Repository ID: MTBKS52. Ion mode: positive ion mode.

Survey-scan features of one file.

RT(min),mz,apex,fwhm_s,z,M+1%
15.69,724.682,1.8e1,6,-,-
15.69,486.493,1.6e1,3,-,-
15.70,635.621,4.8e1,7,-,-
15.70,572.509,4.3e1,6,1,52
15.70,569.565,4.1e1,10,-,-
15.70,521.489,2.7e1,5,-,-
15.71,621.620,4.7e1,8,-,-
15.71,656.601,4.0e1,10,-,-
15.72,508.485,6.4e1,4,-,-
15.72,593.572,5.2e1,9,-,-
15.72,525.515,3.9e1,6,-,-
15.72,625.620,3.5e1,2,-,-
15.72,639.641,2.4e1,9,-,-
15.72,117.959,1.6e1,4,-,-
15.72,453.784,1.6e1,4,-,-
15.72,454.424,1.3e1,5,-,-
15.73,642.599,4.8e1,5,-,-
15.73,537.516,4.6e1,21,-,-
15.73,615.560,3.8e1,3,-,-
15.73,692.691,3.8e1,5,-,-
15.73,521.481,3.0e1,11,-,-
15.73,673.643,2.7e1,11,-,-
15.73,691.674,2.7e1,6,-,-
15.73,308.889,8.1e0,5,-,-
15.74,662.643,6.7e1,3,-,-
15.74,624.624,6.6e1,21,-,-
15.74,674.649,6.3e1,16,1,57
15.74,140.995,5.1e1,12,-,-
15.74,555.558,4.9e1,11,-,-
15.74,609.619,4.6e1,4,-,-
15.74,647.623,4.3e1,6,-,-
15.74,702.684,3.9e1,5,-,-
15.74,704.705,3.4e1,4,-,-
15.74,458.461,1.4e1,5,-,-
15.74,485.498,1.2e1,6,-,-
15.75,551.531,4.8e1,5,-,-
15.75,597.602,3.1e1,5,-,-
15.75,885.512,1.7e1,4,-,-
15.75,624.634,6.3e1,4,-,-
15.75,658.621,5.6e1,9,-,-
15.75,226.948,5.1e1,12,-,-
15.75,690.671,4.1e1,5,-,-
15.75,706.693,3.3e1,5,-,-
15.75,492.458,3.3e1,8,-,-
15.75,528.528,3.1e1,5,-,-
15.75,665.669,3.0e1,5,-,-
15.75,413.262,2.4e1,4,-,-
15.75,138.977,2.3e1,10,-,-
15.75,165.989,1.8e1,10,-,-
15.76,498.491,5.7e1,7,-,-
15.76,518.466,3.4e1,6,-,-
15.76,143.067,3.3e1,10,-,-
15.76,547.488,3.3e1,7,-,-
15.76,542.562,2.8e1,3,-,-
15.76,667.686,2.2e1,6,-,-
15.77,567.552,5.3e1,3,-,-
15.77,688.657,4.6e1,11,-,-
15.77,525.508,4.3e1,5,-,-
15.77,506.457,4.1e1,12,-,-
15.77,265.963,2.2e1,7,-,-
15.77,430.912,1.8e1,6,-,-
15.78,565.549,6.1e1,7,-,-
15.78,140.990,4.7e1,4,-,-
15.78,549.508,4.3e1,5,-,-
15.78,633.606,4.1e1,11,-,-
15.79,560.510,6.8e1,40,-,-
15.79,591.558,5.9e1,11,-,-
15.79,644.600,5.4e1,20,-,-
15.79,586.532,4.3e1,4,-,-
15.79,677.679,2.6e1,6,-,-
15.79,513.510,2.2e1,6,-,-
15.79,115.964,2.1e1,10,-,-
15.80,662.653,6.6e1,5,-,-
15.80,560.502,6.4e1,9,-,-
15.80,593.580,5.3e1,7,-,-
15.80,490.430,2.2e1,5,-,-
15.80,736.646,1.1e1,4,-,-
15.80,577.540,6.3e1,52,-,-
15.80,666.654,5.9e1,7,-,-
15.80,553.546,5.2e1,9,-,-
15.80,539.524,5.0e1,14,-,-
15.80,595.586,5.0e1,11,-,-
15.80,607.581,4.7e1,5,-,-
15.80,141.980,4.6e1,4,-,-
15.80,486.489,2.8e1,10,-,-
15.80,102.082,1.6e1,6,-,-
15.80,464.423,1.5e1,4,-,-
15.80,734.755,1.3e1,4,-,-
15.80,488.404,9.8e0,6,-,-
15.80,327.244,9.5e0,5,-,-
15.81,395.212,4.9e1,3,-,-
15.81,575.525,4.4e1,6,-,-
15.81,541.541,3.7e1,7,-,-
15.81,484.478,3.3e1,7,-,-
15.81,470.468,2.9e1,5,-,-
15.82,589.541,4.3e1,7,-,-
15.82,484.468,3.8e1,4,-,-
15.82,528.538,3.7e1,14,-,-
15.82,492.435,3.5e1,5,-,-
15.82,629.550,2.3e1,5,-,-
